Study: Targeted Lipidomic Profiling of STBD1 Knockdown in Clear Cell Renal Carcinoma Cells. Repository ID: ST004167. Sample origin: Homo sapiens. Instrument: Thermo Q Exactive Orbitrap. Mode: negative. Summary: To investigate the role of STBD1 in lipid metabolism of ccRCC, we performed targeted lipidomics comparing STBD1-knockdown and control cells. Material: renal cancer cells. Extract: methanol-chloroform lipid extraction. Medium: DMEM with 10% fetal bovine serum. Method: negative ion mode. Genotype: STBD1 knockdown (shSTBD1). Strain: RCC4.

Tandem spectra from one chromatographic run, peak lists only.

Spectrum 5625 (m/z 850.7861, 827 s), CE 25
160.9583 76
503.3288 96
635.3419 86
645.6338 100

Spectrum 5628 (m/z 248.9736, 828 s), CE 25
112.9843 2
248.9732 100

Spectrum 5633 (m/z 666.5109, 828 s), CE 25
78.9569 22
120.0680 10
152.9952 37
241.2175 100
276.1963 11
288.2924 26
377.2093 45
395.2192 26

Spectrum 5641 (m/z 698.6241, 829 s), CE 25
97.4752 100
97.4815 92
141.1120 57
143.9945 66
455.5263 69

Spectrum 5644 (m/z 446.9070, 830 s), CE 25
97.8116 12
120.7687 11
142.6588 11
159.7961 11
174.9555 100
186.2680 12
242.9434 22
263.3466 11

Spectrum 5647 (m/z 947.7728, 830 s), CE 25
77.9181 24
100.9320 49
115.9194 100
158.9749 86
267.2608 21
324.6663 24
545.2343 24
873.3453 25

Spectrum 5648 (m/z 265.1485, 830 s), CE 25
96.9586 15
153.0202 7
153.1515 8
219.8446 20
265.1477 100

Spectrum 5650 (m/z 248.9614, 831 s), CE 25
112.9844 100

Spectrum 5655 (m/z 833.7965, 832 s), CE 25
99.0961 51
680.9719 65
734.7602 100
746.7609 92

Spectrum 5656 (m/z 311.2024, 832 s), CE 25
85.0377 4
139.1677 4
146.9599 10
149.0963 14
174.9554 64
224.2178 4
230.0804 6
311.1993 100

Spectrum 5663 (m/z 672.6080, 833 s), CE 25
89.0248 56
112.9844 100
279.2351 54
323.0121 72
518.9771 63

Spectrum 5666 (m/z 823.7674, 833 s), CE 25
92.8731 38
97.4745 73
97.4809 100
141.5598 35

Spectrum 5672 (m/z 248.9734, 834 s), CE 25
112.9843 2
248.9732 100

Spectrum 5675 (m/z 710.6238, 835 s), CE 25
80.6248 18
80.8815 20
97.4796 100
144.7252 18
230.3084 24
234.9731 17
299.3356 19

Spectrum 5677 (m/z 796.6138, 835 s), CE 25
115.9194 100
158.9750 69
171.1504 14
449.3811 16
533.4819 16

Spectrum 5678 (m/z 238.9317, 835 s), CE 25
102.9556 100
112.9840 9
114.1391 6
158.9253 7
195.1386 15

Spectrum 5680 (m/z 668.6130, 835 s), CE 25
97.4784 100
116.3492 78
176.4695 80
181.5327 93
195.4531 81
214.4511 81
241.2458 87
284.0208 92
423.5960 90
538.1977 83

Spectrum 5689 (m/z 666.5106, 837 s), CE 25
75.8726 11
78.9571 25
111.1374 11
152.9948 44
224.8904 12
241.2175 100
288.2915 46
377.2101 45
395.2237 16

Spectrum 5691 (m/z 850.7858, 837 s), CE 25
154.8056 95
300.0453 81
369.3097 89
400.2281 89
476.8707 100
521.7259 94
624.7516 86

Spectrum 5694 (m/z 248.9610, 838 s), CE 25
112.9844 100

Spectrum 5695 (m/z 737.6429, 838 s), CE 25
90.1175 20
97.4777 100
135.2565 20
148.3866 21
177.4253 18
204.1271 18

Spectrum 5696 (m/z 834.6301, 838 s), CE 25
100.9322 31
115.9194 100
158.9745 80
190.8656 4
417.2536 5
685.1442 5
800.4601 5

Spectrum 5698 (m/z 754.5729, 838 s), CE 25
78.9175 100
207.1719 3
230.2865 3
246.8677 4
358.0492 4
399.1111 3
528.0828 4
619.7873 4
657.5817 4
660.3596 4
706.0308 3

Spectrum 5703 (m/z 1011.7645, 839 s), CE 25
109.8642 8
112.9839 18
255.2323 20
281.2487 100
356.7095 8
580.0871 9
580.1846 18
615.2324 7
626.4432 6
1011.7540 18

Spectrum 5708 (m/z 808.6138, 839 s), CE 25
99.9241 3
100.9323 34
115.9195 100
116.9272 3
158.9746 83
302.2888 2
320.7386 2

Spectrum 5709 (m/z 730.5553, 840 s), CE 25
78.9174 10
80.9154 100
354.1171 1
390.8926 1
483.1017 1

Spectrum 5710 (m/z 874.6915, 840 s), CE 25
85.9224 21
142.8299 22
219.1965 21
281.2477 29
380.9778 25
676.6504 24
874.6921 100

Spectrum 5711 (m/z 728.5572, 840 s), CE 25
78.9174 100
97.4789 1

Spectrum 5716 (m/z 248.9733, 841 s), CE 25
112.9845 2
248.9732 100

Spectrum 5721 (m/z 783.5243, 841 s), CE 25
86.9765 12
103.9189 83
123.9004 12
149.9046 34
152.9030 13
175.9201 35
190.1644 12
382.3844 13
386.1545 27
499.2871 20
503.2845 47
691.5162 32
737.5206 33
783.5208 100

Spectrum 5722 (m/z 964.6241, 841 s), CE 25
112.9845 9
151.1976 3
196.0379 4
254.8773 4
281.2488 100
321.1675 5
321.2095 4
367.3573 26
564.4019 5
703.7789 4
828.6495 47
896.6387 7

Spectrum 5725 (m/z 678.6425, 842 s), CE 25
419.1651 49
554.8312 49
580.1198 56
580.2044 100

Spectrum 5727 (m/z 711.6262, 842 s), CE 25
97.4785 100
128.0271 18
366.3883 24

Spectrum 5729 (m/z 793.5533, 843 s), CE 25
83.0623 19
87.9234 28
103.9185 74
156.9039 21
185.9491 37
188.9613 22
201.0891 21
277.2789 25
374.8386 23
509.3190 72
562.5865 20
733.5412 23
747.5468 71
749.5607 22
793.5545 100

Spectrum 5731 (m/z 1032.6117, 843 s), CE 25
88.9665 6
112.9845 39
178.2074 6
189.8818 8
281.2487 100
291.7279 6
317.7692 6
367.3586 26
562.9294 7
828.6484 58

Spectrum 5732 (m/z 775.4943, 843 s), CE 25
90.9135 10
126.0600 13
127.8694 25
144.8722 45
159.8589 13
236.9043 14
499.4745 14
558.4960 15
743.1829 14
775.4940 100

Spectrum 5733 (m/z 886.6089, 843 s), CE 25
89.0225 15
101.0225 15
281.2487 100
367.3585 33
369.8858 8
506.4789 8
566.8660 9
678.6656 33
828.6437 31
840.7185 38
886.6006 36

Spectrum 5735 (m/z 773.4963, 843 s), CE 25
85.9458 10
125.8723 26
141.8673 13
142.8753 55
149.9034 8
230.7405 9
346.8927 10
503.2851 9
773.4941 100

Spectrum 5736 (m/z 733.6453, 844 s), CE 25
80.9147 97
83.0231 51
84.0069 100
181.9171 24
263.2943 23

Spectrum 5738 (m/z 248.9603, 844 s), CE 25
112.9843 100
